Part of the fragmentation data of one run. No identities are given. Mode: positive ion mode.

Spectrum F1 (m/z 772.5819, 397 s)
#mz	Relative intensity
772.5784	100
184.0735	42
770.1072	6
125.0001	4
184.9633	3
86.0979	1
508.3391	1
522.3535	1
589.5146	1
185.1688	1
504.3429	1
184.8507	1
490.3290	1
185.0722	1
166.0627	1

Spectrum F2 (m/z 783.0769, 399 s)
#mz	Relative intensity
184.0730	100
185.0760	6
601.5178	5
125.0001	3
780.5524	3
758.5677	2
781.5508	2
759.5736	2
735.5763	2
780.0485	2
775.5892	2
86.0973	2
757.5524	1
641.5366	1
756.5427	1
774.5917	1
773.5934	1
642.5405	1

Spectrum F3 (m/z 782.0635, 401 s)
#mz	Relative intensity
184.0727	100
735.5682	45
734.5681	38
736.5729	24
640.5281	14
761.5892	13
773.5790	12
760.5853	11
613.5198	11
774.5944	9
772.5880	8
773.6040	6
185.0744	6
641.5508	4
339.2896	4
762.5928	3
599.4908	3
626.5208	3
782.0638	3
723.4823	2
756.5385	2
577.5182	2

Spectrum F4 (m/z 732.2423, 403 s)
#mz	Relative intensity
184.0733	100
591.5240	34
590.5199	12
185.0765	8
589.5152	5
125.0001	2
714.5971	2

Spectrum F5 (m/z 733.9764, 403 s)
#mz	Relative intensity
184.0734	100
125.0000	5
732.2127	4
496.3398	2
86.0978	2
185.0762	2
478.3308	1
605.5523	1

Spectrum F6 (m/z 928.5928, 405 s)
#mz	Relative intensity
734.5670	100
928.5867	23
184.0727	13
357.0683	6
893.2250	5
431.0905	3
371.0953	3
373.0969	3
372.1014	3
356.0707	2
760.5906	2
343.0208	2
430.0952	2
732.2007	1
445.1254	1
281.0525	1
374.1030	1
505.1093	1
359.0587	1
432.0782	1
449.1211	1
448.1107	1

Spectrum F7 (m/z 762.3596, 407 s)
#mz	Relative intensity
184.0735	100
185.0764	47
186.0779	21
760.1436	9
125.0000	6
86.0977	3
760.5836	1
497.3423	1

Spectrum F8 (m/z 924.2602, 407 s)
#mz	Relative intensity
924.2678	100
355.0695	29
371.1006	27
429.0881	22
445.1200	17
889.2316	13
341.0172	8
281.0504	7
503.1063	4
519.1393	3
223.0630	2
266.9977	2
297.0828	2
577.1248	1
221.0856	1
359.0281	1
651.1396	1
415.0344	1
873.2026	1
207.0302	1
147.0665	1
593.1456	1

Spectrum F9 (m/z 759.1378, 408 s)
#mz	Relative intensity
184.0736	100
185.0764	8
757.5560	4
756.5508	4
125.0002	4
618.5532	3
735.5825	3
734.5825	2
617.5395	2
86.0981	1

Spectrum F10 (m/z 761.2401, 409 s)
#mz	Relative intensity
184.0734	100
185.0758	23
125.0004	10
759.1470	9
184.9635	6
86.0979	5
496.3383	3
184.8513	2
758.1440	2
497.3423	2
166.0626	2
578.5192	2
504.3452	1

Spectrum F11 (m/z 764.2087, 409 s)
#mz	Relative intensity
184.0732	100
185.0764	40
186.0774	33
761.5853	21
749.5886	18
748.5820	10
760.5859	10
750.5911	9
762.5919	7
187.0815	6
125.0000	4
623.5072	2
86.0973	2
761.1533	1
579.5296	1

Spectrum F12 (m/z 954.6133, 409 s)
#mz	Relative intensity
760.5845	100
954.6100	26
184.0722	12

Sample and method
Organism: Homo sapiens
Sample: material: cultured liver cells; method: positive mode QTOF; strain: HepG2
Dataset: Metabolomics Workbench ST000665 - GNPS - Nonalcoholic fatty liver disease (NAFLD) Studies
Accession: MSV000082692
